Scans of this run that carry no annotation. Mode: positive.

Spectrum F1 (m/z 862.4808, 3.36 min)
412.160 1
444.192 1
466.174 1
483.311 1
484.177 1
537.250 1
593.276 7
594.276 3
595.277 1
708.341 7
709.346 4
710.350 1
862.480 100

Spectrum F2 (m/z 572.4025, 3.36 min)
154.100 2
239.195 1
328.216 2
346.227 36
347.230 7
441.304 51
442.307 15
443.310 2
459.315 24
460.317 6
461.320 1
472.348 2
572.402 100

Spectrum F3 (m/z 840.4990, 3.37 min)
100.083 9
116.044 18
128.082 13
156.079 47
182.097 9
213.142 25
243.155 16
270.193 34
331.138 9
359.134 29
397.299 100
398.303 26
444.190 66
445.193 19
482.355 11
571.294 37
572.297 14
840.498 23

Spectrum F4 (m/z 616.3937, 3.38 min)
109.073 3
147.057 2
210.131 3
232.114 2
262.128 30
263.132 5
376.202 65
377.206 15
378.209 2
393.961 1
475.990 2
477.984 2
489.290 23
490.293 7
502.320 2
540.004 4
558.011 2
616.393 100

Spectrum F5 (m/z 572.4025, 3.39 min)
154.100 3
239.195 1
328.214 1
346.226 38
347.229 8
441.304 53
442.306 16
443.309 2
459.315 25
460.318 7
472.349 2
572.402 100

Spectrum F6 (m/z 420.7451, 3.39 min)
100.083 100
101.087 8
102.062 30
116.043 36
120.074 12
121.038 24
126.996 10
137.108 21
182.043 53
201.105 13
243.156 17
270.195 17
331.137 38
332.143 9
359.135 23
382.322 28
397.300 26
418.300 17

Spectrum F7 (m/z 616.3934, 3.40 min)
210.131 4
232.115 2
262.127 34
263.131 4
376.202 79
377.205 18
378.208 2
393.963 2
477.987 2
489.290 25
490.293 7
502.323 2
540.005 5
558.016 2
613.328 2
616.393 100

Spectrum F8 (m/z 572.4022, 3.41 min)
154.100 2
239.196 1
328.215 2
346.227 37
347.230 8
441.303 49
442.307 17
443.310 2
459.314 25
460.319 7
461.316 1
472.348 2
473.351 1
572.401 100

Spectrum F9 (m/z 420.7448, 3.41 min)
100.083 100
102.062 71
114.100 14
116.043 33
120.074 32
121.039 19
137.107 16
182.042 39
243.153 19
270.193 24
331.137 35
350.296 17
355.247 12
359.136 22
382.324 93
383.326 16
397.299 24
418.300 39

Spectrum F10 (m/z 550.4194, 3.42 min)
86.065 18
132.077 31
154.100 82
155.103 9
172.111 12
208.153 7
236.149 17
239.196 100
240.199 19
267.194 30
285.205 15
306.230 7
391.324 12
419.320 36
420.325 10
437.332 8
522.426 9
550.420 29

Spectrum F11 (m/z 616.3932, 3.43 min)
210.132 4
232.115 2
262.127 34
263.131 5
376.202 78
377.206 16
378.207 2
475.990 2
477.986 2
489.291 23
490.294 7
540.004 5
558.015 2
616.393 100

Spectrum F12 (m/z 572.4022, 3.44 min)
154.100 2
239.196 1
328.216 2
346.226 39
347.230 9
348.231 1
441.304 55
442.307 14
443.307 2
459.314 26
460.319 6
461.322 1
472.346 2
572.402 100

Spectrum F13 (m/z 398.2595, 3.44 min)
115.931 2
247.917 1
398.260 100

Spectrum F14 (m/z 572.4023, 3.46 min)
154.097 2
239.196 2
328.213 4
346.227 36
347.229 9
348.235 1
413.305 1
441.304 53
442.308 13
443.309 3
459.315 27
460.317 7
461.321 1
472.350 2
572.401 100

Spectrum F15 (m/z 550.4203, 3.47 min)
86.065 19
132.077 22
154.100 90
172.113 8
236.148 13
239.196 100
240.198 16
267.197 24
268.194 6
285.205 16
286.210 6
306.232 10
391.325 10
419.321 39
420.322 9
437.328 7
522.421 15
550.420 26

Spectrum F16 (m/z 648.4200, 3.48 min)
210.131 6
252.107 2
253.089 3
262.128 25
263.131 3
294.155 5
366.181 4
376.202 26
377.205 5
408.230 23
409.231 6
489.289 12
490.293 3
521.318 13
522.321 4
616.393 8
617.397 3
648.419 100

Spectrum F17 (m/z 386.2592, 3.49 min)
97.073 1
111.089 1
125.070 1
128.082 2
142.099 2
153.107 1
156.116 1
163.124 1
184.152 1
192.081 1
198.167 2
212.184 2
219.193 1
268.251 6
269.251 1
358.243 1
384.246 1
386.259 100

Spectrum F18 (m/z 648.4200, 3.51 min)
210.131 5
232.116 3
253.090 3
262.128 27
263.131 5
294.156 6
366.181 4
376.202 29
377.206 6
408.229 26
409.233 6
489.291 14
490.292 3
521.317 13
522.322 4
616.393 9
617.395 3
648.420 100

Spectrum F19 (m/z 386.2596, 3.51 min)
111.088 2
128.080 2
135.055 1
142.099 5
156.114 2
163.125 1
167.121 2
184.152 3
192.083 1
198.168 1
212.183 2
237.208 1
268.250 9
269.254 3
322.264 2
358.242 2
384.247 2
386.260 100

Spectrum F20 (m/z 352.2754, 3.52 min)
83.055 27
93.038 8
95.056 9
97.071 12
98.030 67
107.056 17
109.074 12
111.054 8
111.088 18
116.044 100
121.075 14
123.091 12
125.070 10
135.090 10
149.109 12
163.125 18
212.112 8
352.277 84

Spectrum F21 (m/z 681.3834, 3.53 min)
197.061 1
210.129 1
215.070 1
251.110 1
279.141 3
386.259 1
406.285 1
425.211 17
426.214 5
457.151 1
488.222 1
507.292 7
508.284 1
639.395 2
640.405 1
679.440 1
679.485 1
681.383 100

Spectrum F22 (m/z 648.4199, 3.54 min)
210.131 5
232.115 2
253.091 4
262.128 25
263.132 4
294.156 4
366.181 4
376.202 25
377.207 5
408.229 24
409.234 5
489.290 13
490.293 3
521.317 12
522.320 4
616.393 8
617.397 3
648.420 100

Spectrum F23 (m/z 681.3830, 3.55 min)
159.057 1
251.107 3
252.112 1
279.143 4
374.259 7
375.267 2
386.259 1
425.209 22
426.211 3
507.290 8
508.288 3
639.408 2
678.484 1
679.448 2
681.383 100

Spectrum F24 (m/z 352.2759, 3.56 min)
69.036 14
83.054 26
95.056 11
97.071 13
98.031 93
107.057 14
109.073 11
111.053 8
111.089 20
116.043 100
121.074 7
123.090 17
125.070 6
135.092 9
149.109 9
163.126 17
237.206 7
352.276 73

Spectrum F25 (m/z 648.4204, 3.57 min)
210.131 4
253.091 3
262.127 21
263.131 3
294.156 5
366.182 3
376.202 22
377.207 5
408.230 21
409.232 5
489.290 11
490.293 3
493.286 2
521.317 11
522.321 3
616.393 9
617.395 3
648.420 100

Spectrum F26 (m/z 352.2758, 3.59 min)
69.036 15
70.031 5
83.054 24
95.055 9
97.072 11
98.030 88
107.057 15
109.073 11
111.053 7
111.089 20
116.043 100
121.074 10
123.090 14
125.070 5
135.092 8
149.109 8
163.127 15
352.275 56

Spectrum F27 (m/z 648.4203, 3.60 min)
210.130 5
232.116 2
253.090 2
262.127 22
263.130 4
294.156 5
366.181 3
376.202 23
377.205 5
408.229 20
409.234 6
489.290 11
490.294 3
521.318 13
522.321 4
616.395 10
617.398 3
648.420 100

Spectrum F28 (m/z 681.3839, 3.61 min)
135.091 2
165.107 2
251.112 3
279.145 7
329.197 5
374.260 23
375.258 6
390.225 6
409.235 2
425.208 18
426.213 5
507.291 6
508.298 3
616.400 1
678.382 2
678.476 4
679.432 4
681.385 100

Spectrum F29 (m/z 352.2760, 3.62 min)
69.036 12
83.054 23
95.055 11
97.072 15
98.031 93
99.033 6
107.058 14
109.074 12
111.053 10
111.089 22
116.043 100
121.075 10
123.091 14
125.070 6
135.091 8
149.110 8
163.126 13
352.275 63

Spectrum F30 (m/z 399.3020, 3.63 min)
115.029 1
115.933 6
133.945 1
352.279 2
399.302 100

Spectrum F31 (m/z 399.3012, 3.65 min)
115.934 3
133.945 2
352.272 1
399.302 100

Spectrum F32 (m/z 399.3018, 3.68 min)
115.932 3
133.944 1
331.940 1
352.276 3
373.957 1
399.301 100

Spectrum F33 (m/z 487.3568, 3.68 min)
98.029 5
114.064 6
120.076 5
126.029 6
142.062 6
211.127 5
224.148 16
225.150 3
274.129 3
324.217 7
382.240 5
396.263 3
418.219 8
419.224 3
420.222 9
432.239 5
437.305 3
487.357 100

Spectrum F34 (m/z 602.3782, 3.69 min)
109.074 17
119.058 6
147.056 9
185.112 8
233.139 17
262.126 8
374.256 20
376.200 27
377.210 9
475.274 100
476.278 39
558.012 7
571.185 14
572.187 19
573.184 16
599.179 7
600.186 16
602.377 91

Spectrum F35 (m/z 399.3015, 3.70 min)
95.019 1
105.039 2
115.931 3
133.944 2
164.085 2
177.073 2
309.939 2
359.218 2
399.300 100

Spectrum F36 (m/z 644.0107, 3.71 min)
142.063 74
211.127 44
262.127 88
294.156 37
324.219 51
374.258 28
376.203 100
408.231 75
489.292 53
521.324 36
537.247 49
599.249 31
616.397 51
640.413 41
641.299 60
641.407 49
642.300 34
644.014 54

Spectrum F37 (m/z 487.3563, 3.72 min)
86.065 4
98.030 3
114.065 5
120.075 4
126.030 3
142.063 2
196.117 3
211.127 6
224.147 6
225.152 2
324.215 4
418.221 12
419.223 3
420.217 5
432.240 4
437.306 2
456.195 2
487.356 100

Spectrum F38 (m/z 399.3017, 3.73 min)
115.932 4
399.301 100

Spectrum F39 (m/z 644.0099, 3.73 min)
142.062 38
262.129 68
294.156 22
324.216 38
366.180 23
376.200 91
377.205 19
408.230 73
489.290 54
521.320 37
537.248 100
538.255 42
599.251 33
616.394 24
641.298 93
641.413 30
642.303 28
644.008 30

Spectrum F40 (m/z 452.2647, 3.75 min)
88.045 8
102.062 6
120.075 28
348.281 100
349.283 25
362.298 38
363.301 10
384.258 90
385.261 17
386.256 30
398.276 39
399.277 8
400.270 10
416.287 13
417.293 7
420.234 17
422.236 10
452.261 9

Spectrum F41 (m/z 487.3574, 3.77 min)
114.064 2
120.077 2
224.148 1
324.218 1
382.247 2
416.272 1
418.220 11
419.224 2
420.218 4
421.223 2
426.270 2
432.238 3
434.232 1
454.197 3
456.196 2
484.312 1
485.332 2
487.357 100

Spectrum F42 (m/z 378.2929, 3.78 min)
83.053 3
97.071 3
107.058 9
109.073 6
121.075 9
125.071 4
135.056 10
135.092 4
137.107 3
138.103 24
148.089 5
166.101 86
167.104 7
177.143 7
184.113 100
185.117 10
195.155 6
378.293 16

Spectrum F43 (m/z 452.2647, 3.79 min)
120.075 17
348.281 20
349.286 4
362.298 6
384.260 100
385.263 25
386.257 28
387.260 5
398.276 33
399.279 10
400.274 9
416.286 11
418.285 5
420.237 11
422.234 8
434.253 6
436.252 4
452.265 6

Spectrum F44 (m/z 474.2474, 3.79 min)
105.043 3
119.059 3
131.059 3
133.076 3
143.061 2
145.076 6
159.096 3
255.196 3
370.268 2
402.291 72
403.294 16
412.280 5
438.269 100
439.272 26
440.268 30
441.272 4

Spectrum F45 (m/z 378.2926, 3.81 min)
83.054 4
97.071 3
107.057 8
109.072 5
121.075 8
125.070 4
135.055 10
135.092 3
138.103 24
148.089 6
166.101 85
167.105 7
177.143 6
184.113 100
185.116 9
195.155 4
329.237 3
378.293 16

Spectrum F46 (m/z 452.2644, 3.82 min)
88.045 4
102.063 5
120.075 19
348.281 12
362.297 3
384.259 100
385.263 27
386.257 29
387.259 4
398.275 33
399.279 9
400.273 9
416.286 10
418.283 3
420.236 11
422.234 8
434.253 5
452.264 5

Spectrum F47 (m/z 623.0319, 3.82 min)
289.932 6
290.914 4
331.944 10
351.952 7
353.947 4
393.963 20
395.962 4
413.970 12
415.966 11
455.983 17
457.979 5
475.990 21
477.986 34
478.984 4
540.004 89
541.007 10
558.016 28
623.032 100

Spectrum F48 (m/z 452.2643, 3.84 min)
88.045 4
102.062 4
120.075 21
348.281 11
384.259 100
385.263 25
386.257 28
387.260 5
398.275 34
399.279 9
400.274 11
416.286 9
418.285 3
420.237 11
421.240 3
422.235 8
434.252 4
452.264 5

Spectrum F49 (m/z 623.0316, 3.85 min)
269.924 4
289.931 6
331.943 8
351.952 7
353.946 4
373.956 4
393.964 16
395.960 4
413.971 11
415.966 11
455.982 15
457.977 5
475.989 18
477.985 29
540.004 81
541.005 9
558.015 27
623.032 100

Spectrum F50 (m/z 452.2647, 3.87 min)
88.045 4
102.062 4
120.075 19
348.280 10
362.298 3
384.259 100
385.262 26
386.256 30
387.260 5
398.275 36
399.278 9
400.273 10
416.287 9
420.237 10
422.234 7
434.252 4
436.250 3
452.264 6

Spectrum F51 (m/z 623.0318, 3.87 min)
289.931 5
331.944 10
351.951 7
353.946 4
393.964 18
413.971 12
415.967 11
455.982 16
457.978 5
475.989 19
477.986 30
478.981 4
540.004 82
541.005 8
558.013 28
623.032 100

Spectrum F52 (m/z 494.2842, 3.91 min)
166.101 3
183.068 5
184.114 3
205.053 3
265.079 4
370.265 4
372.242 4
373.245 2
412.279 27
413.285 6
434.261 100
435.263 31
436.266 6
494.284 82

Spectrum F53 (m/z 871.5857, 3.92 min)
398.258 3
400.276 100
401.279 27
402.281 4
434.261 5
494.284 30
495.288 9

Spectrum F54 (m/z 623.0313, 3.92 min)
289.931 5
331.943 8
351.950 7
393.964 17
413.971 11
415.967 10
455.983 16
457.980 4
475.989 17
477.985 29
540.004 83
541.007 9
558.014 27
623.032 100

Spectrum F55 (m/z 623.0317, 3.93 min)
269.923 5
289.930 8
290.916 4
291.926 4
331.944 11
351.952 9
353.947 5
393.964 22
413.971 15
415.966 14
455.983 18
457.979 5
475.990 22
477.986 35
540.004 92
541.007 10
558.016 29
623.031 100

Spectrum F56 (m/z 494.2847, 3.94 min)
166.100 4
183.070 3
184.114 6
205.053 5
236.112 4
265.077 3
370.265 5
371.244 3
372.240 7
373.246 4
378.291 4
412.279 23
413.284 8
416.239 4
434.261 100
435.265 37
436.270 4
494.284 86

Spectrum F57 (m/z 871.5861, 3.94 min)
400.275 100
401.278 26
402.282 4
434.261 5
494.284 30
495.287 9

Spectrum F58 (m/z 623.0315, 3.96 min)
269.924 4
287.935 4
289.932 5
331.944 8
351.951 6
373.956 4
393.964 16
395.959 4
413.969 10
415.966 12
455.983 16
457.978 5
475.989 18
477.985 31
540.004 83
541.008 9
558.015 27
623.032 100

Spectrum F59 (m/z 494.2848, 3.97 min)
166.101 2
183.069 5
184.113 5
205.055 4
265.079 5
370.266 3
372.242 5
373.244 2
378.294 3
412.278 25
413.282 7
416.242 2
416.286 3
434.261 100
435.264 30
436.268 5
494.284 80

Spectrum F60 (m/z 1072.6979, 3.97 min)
400.275 100
401.279 25
402.282 4
695.399 77
696.402 29
697.405 7

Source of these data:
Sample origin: Moorena bouillonii
Mass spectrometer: impact HD
Sample: extract: dichloromethane-methanol (2:1); latitude and longitude as deposited: 14.28 S, 170.72 W; setting: American Samoa; shrimp association: shrimp; material: cyanobacterial biomass
Data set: Moorena bouillonii extracts
Accession: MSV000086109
